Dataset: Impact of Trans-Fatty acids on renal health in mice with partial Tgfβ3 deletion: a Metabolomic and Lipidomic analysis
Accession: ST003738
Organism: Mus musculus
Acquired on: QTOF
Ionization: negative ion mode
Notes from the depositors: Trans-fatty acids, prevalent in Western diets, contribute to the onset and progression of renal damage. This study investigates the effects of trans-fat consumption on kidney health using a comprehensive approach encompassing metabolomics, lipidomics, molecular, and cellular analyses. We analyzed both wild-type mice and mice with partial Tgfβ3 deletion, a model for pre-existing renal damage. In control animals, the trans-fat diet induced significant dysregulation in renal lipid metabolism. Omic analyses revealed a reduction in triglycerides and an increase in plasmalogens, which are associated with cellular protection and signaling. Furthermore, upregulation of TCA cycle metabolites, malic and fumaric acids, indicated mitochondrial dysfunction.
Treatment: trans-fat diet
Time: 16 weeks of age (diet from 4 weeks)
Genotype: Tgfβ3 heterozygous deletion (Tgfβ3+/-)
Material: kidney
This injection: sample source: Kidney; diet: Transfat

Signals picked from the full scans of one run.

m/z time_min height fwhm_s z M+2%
146.955 34.86 2.3e3 25 - -
227.913 34.86 1.1e3 27 - -
218.885 34.90 1.2e3 119 - -
695.959 34.98 9.7e2 94 - -
278.988 34.98 8.7e2 65 - -
414.005 35.03 8.6e2 92 - -
152.994 35.05 1.3e3 54 - -
384.953 35.06 9.1e2 16 - -
297.907 35.08 9.8e2 12 - -
241.068 35.10 8.6e2 7 - -
264.903 35.13 8.9e2 7 - -
100.953 35.13 8.5e2 12 - -
160.894 35.13 8.5e2 146 - -
386.984 35.20 1.3e3 118 - -
207.991 35.20 9.7e2 8 - -
307.969 35.21 9.9e2 97 - -
263.867 35.21 9.0e2 51 - -
207.975 35.21 8.5e2 4 - -
327.971 35.26 1.2e3 17 - -
369.012 35.36 1.1e3 146 - -
227.913 35.38 9.9e2 73 - -
100.953 35.38 9.8e2 27 - -
831.950 35.43 9.2e2 96 - -
258.916 35.45 8.6e2 15 - -
310.986 35.46 1.2e3 25 - -
221.971 35.48 1.4e3 17 - -
146.955 35.50 2.1e3 26 - -
938.932 35.51 2.5e3 102 - -
152.995 35.51 9.9e2 8 - -
368.006 35.53 9.6e2 184 - -
289.907 35.55 1.2e3 128 - -
327.184 35.58 9.7e2 128 - -
236.968 35.61 9.7e2 9 - -
297.901 35.61 9.6e2 28 - -
236.950 35.65 1.5e3 15 - -
176.950 35.68 1.2e3 40 - -
195.913 35.70 1.1e3 13 - -
235.925 35.73 2.1e3 42 - -
248.965 35.75 1.1e3 71 - -
236.967 35.75 8.7e2 9 - -
371.005 35.76 9.1e2 139 - -
345.957 35.81 9.3e2 83 - -
248.962 35.83 1.0e3 14 - -
132.941 35.85 8.4e2 17 - -
327.967 35.90 9.6e2 39 - -
310.985 35.90 9.0e2 11 - -
297.904 35.93 9.1e2 6 - -
352.859 36.00 2.8e3 75 - -
196.970 36.00 1.1e3 137 - -
236.968 36.01 9.0e2 21 - -
253.921 36.03 1.8e3 123 - -
221.971 36.03 1.2e3 6 - -
100.953 36.06 9.7e2 19 - -
365.921 36.08 9.0e2 23 - -
221.969 36.10 1.1e3 33 - -
150.914 36.11 9.4e2 59 - -
235.925 36.20 2.1e3 30 - -
152.994 36.20 1.4e3 9 - -
311.962 36.20 1.1e3 71 - -
297.901 36.25 1.0e3 22 - -
176.951 36.31 9.9e2 47 - -
186.934 36.31 9.9e2 105 - -
236.952 36.33 1.5e3 89 - -
154.991 36.36 2.2e3 18 - -
310.986 36.38 1.0e3 37 - -
146.955 36.41 1.6e3 5 - -
248.964 36.41 9.8e2 61 - -
152.995 36.43 1.3e3 11 - -
304.031 36.45 9.5e2 37 - -
100.953 36.46 9.7e2 11 - -
236.968 36.50 1.1e3 12 - -
181.991 36.51 1.0e3 63 - -
237.977 36.51 9.3e2 127 - -
313.941 36.51 9.0e2 23 - -
226.966 36.53 9.0e2 101 - -
128.975 36.61 1.8e3 208 - -
151.890 36.61 1.1e3 53 - -
365.919 36.68 1.0e3 17 - -
207.991 36.68 8.4e2 21 - -
195.913 36.71 1.1e3 125 - -
297.901 36.76 1.2e3 67 - -
310.985 36.80 1.1e3 38 - -
235.925 36.81 1.9e3 37 - -
102.934 36.85 9.0e2 7 - -
262.912 36.93 9.8e2 89 - -
154.991 36.98 2.2e3 6 - -
255.942 36.98 1.1e3 24 - -
431.976 36.98 1.0e3 51 - -
242.982 37.01 1.1e3 24 - -
292.982 37.01 1.0e3 24 - -
152.995 37.03 1.2e3 12 - -
253.999 37.08 8.5e2 29 - -
386.983 37.11 1.1e3 60 - -
285.927 37.13 1.2e3 50 - -
143.898 37.16 8.9e2 41 - -
152.994 37.18 1.0e3 10 - -
289.907 37.18 9.2e2 76 - -
432.005 37.23 9.0e2 11 - -
212.982 37.30 8.8e2 54 - -
176.951 37.31 9.2e2 21 - -
